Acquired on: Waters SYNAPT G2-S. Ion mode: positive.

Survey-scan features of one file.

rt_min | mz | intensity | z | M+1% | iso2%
0.21 | 538.159 | 4.9e2 | - | - | -
0.28 | 782.153 | 6.0e2 | - | - | -
0.31 | 402.411 | 7.0e2 | - | - | -
0.31 | 488.509 | 5.3e2 | - | - | -
0.44 | 474.467 | 4.9e2 | - | - | -
0.46 | 570.597 | 7.1e2 | - | - | -
0.51 | 631.115 | 4.8e2 | - | - | -
0.53 | 801.241 | 1.3e3 | - | - | -
0.57 | 247.027 | 7.8e2 | - | - | -
0.59 | 121.065 | 2.7e3 | - | - | -
0.59 | 179.034 | 1.8e3 | - | - | -
0.59 | 220.169 | 1.7e3 | - | - | -
0.59 | 209.106 | 1.4e3 | - | - | -
0.59 | 762.218 | 1.3e3 | 1 | 36 | -
0.59 | 283.059 | 1.0e3 | - | - | -
0.61 | 207.138 | 2.8e3 | - | - | -
0.61 | 181.122 | 1.9e3 | - | - | -
0.61 | 189.111 | 1.7e3 | - | - | -
0.61 | 365.032 | 1.6e3 | - | - | -
0.61 | 239.070 | 1.3e3 | - | - | -
0.61 | 230.155 | 1.2e3 | - | - | -
0.61 | 836.237 | 1.2e3 | - | - | -
0.61 | 224.164 | 1.2e3 | - | - | -
0.63 | 212.107 | 1.9e3 | - | - | -
0.63 | 212.165 | 1.6e3 | - | - | -
0.63 | 248.164 | 1.3e3 | - | - | -
0.63 | 271.096 | 1.3e3 | - | - | -
0.63 | 180.138 | 1.2e3 | - | - | -
0.63 | 131.049 | 1.0e3 | - | - | -
0.63 | 221.117 | 7.9e2 | - | - | -
0.63 | 203.143 | 6.8e2 | - | - | -
0.64 | 148.076 | 2.8e3 | - | - | -
0.64 | 137.133 | 2.6e3 | - | - | -
0.64 | 135.117 | 2.5e3 | - | - | -
0.64 | 139.112 | 2.3e3 | - | - | -
0.64 | 146.097 | 1.4e3 | - | - | -
0.64 | 218.118 | 1.3e3 | - | - | -
0.64 | 206.154 | 1.3e3 | - | - | -
0.64 | 197.116 | 1.2e3 | - | - | -
0.64 | 103.054 | 1.1e3 | - | - | -
